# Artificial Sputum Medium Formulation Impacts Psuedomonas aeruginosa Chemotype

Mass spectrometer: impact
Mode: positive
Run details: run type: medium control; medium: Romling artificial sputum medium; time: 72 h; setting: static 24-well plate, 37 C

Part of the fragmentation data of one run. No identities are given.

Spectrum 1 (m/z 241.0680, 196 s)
very strong [above 70% of base peak]: [98.976]
medium [10-30%]: [160.992; 116.987]
weak [below 10%]: [183.152; 179.004; 164.004; 163.978; 159.000; 158.969; 157.976; 156.890; 156.137; 140.005; 137.054; 135.000; 133.008; 129.100; 124.040; 120.083; 117.946; 101.024; 100.979; 99.979; 99.044; 94.054; 72.084]

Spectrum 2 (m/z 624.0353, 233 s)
very strong [above 70% of base peak]: [622.029]
medium [10-30%]: [540.006]
weak [below 10%]: [624.036; 558.018; 541.008; 477.989; 475.995; 455.986; 393.970]

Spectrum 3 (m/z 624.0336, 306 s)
very strong [above 70% of base peak]: [622.029]
medium [10-30%]: [540.006]
weak [below 10%]: [624.037; 558.019; 541.004; 477.990; 475.995; 455.991; 415.972; 413.976; 393.971; 351.962; 331.954]

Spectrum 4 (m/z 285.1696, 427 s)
very strong [above 70% of base peak]: [121.014]
strong [30-70%]: [137.010]
medium [10-30%]: [153.003; 118.997]
weak [below 10%]: [244.176; 243.090; 242.239; 203.093; 182.052; 171.013; 156.017; 155.083; 154.007; 152.057; 146.058; 138.008; 123.007; 122.016; 120.000; 119.084; 105.983; 104.985; 83.085; 81.071]

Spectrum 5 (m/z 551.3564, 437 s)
very strong [above 70% of base peak]: [551.356]
weak [below 10%]: [519.292; 495.313; 478.335; 466.247; 437.767; 425.220; 407.082; 389.234; 377.236; 324.954; 319.196; 301.143; 257.121; 245.186; 243.120; 227.003; 215.086; 209.071; 184.073; 175.072; 113.058; 111.042; 109.065; 109.012; 105.035; 86.100]

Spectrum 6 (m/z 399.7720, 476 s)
very strong [above 70% of base peak]: [337.206; 319.200; 184.073]
strong [30-70%]: [381.087; 377.233; 373.244; 321.212; 296.291; 295.208; 288.153; 264.273; 197.078; 195.067; 183.994; 169.032; 162.054; 143.007; 141.092; 126.956; 118.920; 111.010; 101.097]
medium [10-30%]: [237.126; 171.116; 155.016; 124.998; 120.066; 103.013]

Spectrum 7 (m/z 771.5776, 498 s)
very strong [above 70% of base peak]: [184.073]
medium [10-30%]: [146.981]
weak [below 10%]: [761.590; 760.583; 759.575; 758.575; 724.497; 723.494; 721.468; 630.553; 629.550; 628.539; 627.542; 606.565; 600.513; 599.503; 597.493; 577.518; 342.311; 341.307; 267.265; 186.077; 185.077; 105.071; 95.089; 86.097; 81.071]

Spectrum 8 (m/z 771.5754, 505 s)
very strong [above 70% of base peak]: [184.073]
medium [10-30%]: [146.981]
weak [below 10%]: [762.597; 761.589; 760.585; 758.562; 724.495; 723.498; 721.487; 631.558; 630.556; 629.545; 628.541; 627.540; 600.513; 599.503; 597.483; 577.517; 362.281; 341.307; 186.074; 185.076; 124.998; 123.117; 121.102; 120.966; 96.089; 86.097]

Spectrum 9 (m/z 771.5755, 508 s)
very strong [above 70% of base peak]: [184.073]
medium [10-30%]: [146.981]
weak [below 10%]: [769.552; 762.587; 761.590; 760.586; 756.547; 724.495; 723.487; 721.478; 630.558; 629.545; 628.538; 627.534; 600.508; 599.503; 597.491; 577.521; 342.305; 341.304; 330.276; 185.076; 147.989; 124.999; 109.102; 104.107; 93.074; 86.098]

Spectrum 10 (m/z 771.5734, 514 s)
very strong [above 70% of base peak]: [184.073]
medium [10-30%]: [146.983]
weak [below 10%]: [769.556; 762.597; 761.591; 760.584; 758.569; 724.494; 723.494; 721.482; 630.551; 629.546; 628.541; 627.541; 600.509; 599.506; 577.523; 575.498; 342.309; 341.304; 185.077; 137.133; 91.054; 86.098]

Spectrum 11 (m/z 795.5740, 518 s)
very strong [above 70% of base peak]: [184.073]
strong [30-70%]: [146.982]
medium [10-30%]: [783.577; 782.564; 723.490]
weak [below 10%]: [786.602; 780.554; 773.514; 750.512; 749.508; 739.466; 724.501; 653.544; 652.543; 651.530; 649.520; 627.540; 626.519; 625.520; 603.536; 599.505; 597.481; 577.522; 495.404; 186.080; 185.077; 162.956; 86.097]

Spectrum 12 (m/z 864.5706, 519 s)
very strong [above 70% of base peak]: [782.569]
strong [30-70%]: [783.572; 723.493; 146.982]
medium [10-30%]: [808.589; 724.492; 599.503; 184.073; 86.098]
weak [below 10%]: [864.569; 809.602; 787.450; 785.574; 784.573; 781.555; 780.556; 750.520; 747.508; 725.509; 722.470; 603.538; 601.512; 600.505; 597.488; 578.533; 577.519; 263.059; 262.045]

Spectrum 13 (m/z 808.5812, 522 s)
very strong [above 70% of base peak]: [184.073]
medium [10-30%]: [808.582; 146.981]
weak [below 10%]: [806.565; 750.514; 749.510; 626.519; 625.516; 604.539; 603.535; 185.076; 124.999; 86.097]

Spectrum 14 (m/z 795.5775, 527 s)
very strong [above 70% of base peak]: [184.073]
medium [10-30%]: [782.568; 739.472; 723.494; 625.521; 146.982; 86.097]
weak [below 10%]: [783.569; 780.557; 750.504; 749.511; 724.495; 656.568; 655.560; 653.549; 652.537; 626.524; 613.515; 604.537; 603.544; 599.507; 578.520; 577.521; 185.078; 164.010; 162.957; 125.000; 109.102]

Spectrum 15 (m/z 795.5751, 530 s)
very strong [above 70% of base peak]: [184.073]
strong [30-70%]: [146.982]
medium [10-30%]: [783.570; 782.566; 162.955]
weak [below 10%]: [793.591; 784.578; 780.558; 760.588; 750.514; 749.516; 739.469; 737.441; 724.498; 723.493; 653.546; 626.521; 625.514; 613.528; 603.538; 601.507; 600.517; 599.503; 577.519; 186.077; 185.078; 125.002; 86.098]

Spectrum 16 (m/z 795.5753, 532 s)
very strong [above 70% of base peak]: [184.074]
strong [30-70%]: [146.982]
medium [10-30%]: [782.568; 749.510; 723.494; 625.521; 599.505; 162.955]
weak [below 10%]: [786.604; 784.581; 783.572; 780.554; 779.546; 750.507; 739.471; 724.498; 655.565; 653.555; 652.544; 626.525; 613.520; 603.540; 600.514; 597.485; 578.523; 577.515; 164.007; 86.097]

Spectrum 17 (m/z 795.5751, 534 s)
very strong [above 70% of base peak]: [184.073]
strong [30-70%]: [146.983]
medium [10-30%]: [783.570; 782.567; 625.515; 162.956]
weak [below 10%]: [787.606; 786.606; 784.583; 780.559; 750.513; 749.510; 740.472; 739.467; 724.497; 723.492; 653.546; 652.543; 626.523; 613.519; 603.532; 601.514; 600.507; 599.505; 578.523; 577.524; 185.075; 86.098]

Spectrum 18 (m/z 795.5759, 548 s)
very strong [above 70% of base peak]: [184.073]
strong [30-70%]: [782.566; 146.982]
medium [10-30%]: [783.569; 749.509; 739.470; 723.494; 162.955]
weak [below 10%]: [786.601; 780.551; 760.586; 751.513; 750.511; 740.479; 738.509; 737.509; 724.501; 655.567; 654.555; 653.544; 625.525; 615.496; 603.535; 600.506; 599.500; 577.518; 185.075; 147.990]

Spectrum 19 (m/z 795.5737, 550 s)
very strong [above 70% of base peak]: [184.072]
strong [30-70%]: [782.568; 146.982]
medium [10-30%]: [783.571; 749.511; 723.491; 625.517; 599.505; 185.076]
weak [below 10%]: [793.569; 786.595; 785.580; 780.554; 760.576; 750.506; 739.470; 737.509; 724.498; 655.560; 654.550; 652.531; 626.528; 615.503; 600.508; 577.516; 162.956; 124.999; 86.097]

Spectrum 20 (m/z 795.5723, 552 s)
very strong [above 70% of base peak]: [184.073]
strong [30-70%]: [782.567; 146.982]
medium [10-30%]: [749.511; 739.460; 723.496; 625.518]
weak [below 10%]: [783.570; 780.556; 750.507; 737.505; 737.473; 735.498; 724.500; 655.574; 653.549; 626.520; 615.494; 611.513; 603.530; 600.503; 599.502; 577.519; 185.076; 162.958; 147.987; 125.001; 86.098]

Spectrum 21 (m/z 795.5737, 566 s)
very strong [above 70% of base peak]: [184.073]
strong [30-70%]: [146.982]
medium [10-30%]: [783.573; 782.564; 749.509; 723.494; 653.552; 625.511; 603.537; 162.954]
weak [below 10%]: [795.565; 786.603; 784.571; 750.519; 740.482; 739.471; 735.491; 724.503; 721.473; 655.561; 652.535; 613.522; 600.506; 599.502; 597.493; 578.529; 577.521; 185.076]

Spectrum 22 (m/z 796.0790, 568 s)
very strong [above 70% of base peak]: [184.073; 146.982]
strong [30-70%]: [782.569]
medium [10-30%]: [794.560; 783.569; 749.509; 723.496; 625.517; 599.505; 86.098]
weak [below 10%]: [786.598; 784.567; 750.510; 739.466; 737.455; 735.505; 724.491; 654.542; 653.554; 626.526; 615.511; 613.518; 612.500; 603.534; 600.507; 185.077; 162.954; 109.105]

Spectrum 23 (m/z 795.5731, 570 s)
very strong [above 70% of base peak]: [184.073]
strong [30-70%]: [146.982]
medium [10-30%]: [783.572; 782.566; 749.510; 653.550; 625.514]
weak [below 10%]: [795.576; 787.609; 784.577; 781.552; 750.518; 740.471; 739.474; 737.514; 735.505; 724.500; 723.495; 652.537; 626.525; 612.505; 603.533; 599.499; 577.514; 185.075; 162.956; 86.097; 85.102]

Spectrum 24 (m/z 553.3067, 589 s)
very strong [above 70% of base peak]: [553.305; 551.632]
medium [10-30%]: [550.629]
weak [below 10%]: [551.395; 549.085; 531.318; 518.442; 512.306; 504.355; 441.230; 392.286; 391.284; 355.305; 335.190; 313.175; 298.351; 297.292; 296.328; 279.118; 236.129; 210.117; 190.119; 169.120; 151.115; 137.058; 133.102; 91.057; 86.061]

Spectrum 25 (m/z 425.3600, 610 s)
very strong [above 70% of base peak]: [425.361]
medium [10-30%]: [385.180]
weak [below 10%]: [423.350; 367.115; 366.164; 345.275; 315.122; 309.170; 261.148; 259.116; 253.258; 237.114; 210.119; 149.020; 123.043]

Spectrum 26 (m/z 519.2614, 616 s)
very strong [above 70% of base peak]: [519.261]
weak [below 10%]: [517.372; 517.325; 472.362; 459.345; 445.270; 441.361; 409.280; 408.282; 377.132; 364.174; 363.175; 359.203; 336.223; 327.140; 308.112; 307.110; 296.072; 286.195; 267.163; 251.045; 250.143; 237.145; 234.086; 223.978; 180.071; 126.097; 83.087]

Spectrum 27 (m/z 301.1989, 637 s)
very strong [above 70% of base peak]: [301.199]
medium [10-30%]: [299.355]
weak [below 10%]: [255.153; 231.205; 202.087; 186.052; 158.065; 133.105; 96.092]

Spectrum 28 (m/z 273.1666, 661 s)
very strong [above 70% of base peak]: [273.166]
medium [10-30%]: [231.139]
weak [below 10%]: [232.069; 230.133; 230.114; 212.077; 159.072; 153.089; 150.067; 148.090; 123.118]

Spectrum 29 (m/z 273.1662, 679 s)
very strong [above 70% of base peak]: [273.166]
medium [10-30%]: [232.063]
weak [below 10%]: [213.078; 183.064; 159.066; 131.083]

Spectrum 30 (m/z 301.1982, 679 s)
very strong [above 70% of base peak]: [301.199]
weak [below 10%]: [255.161; 180.141; 179.107; 159.116; 117.069]
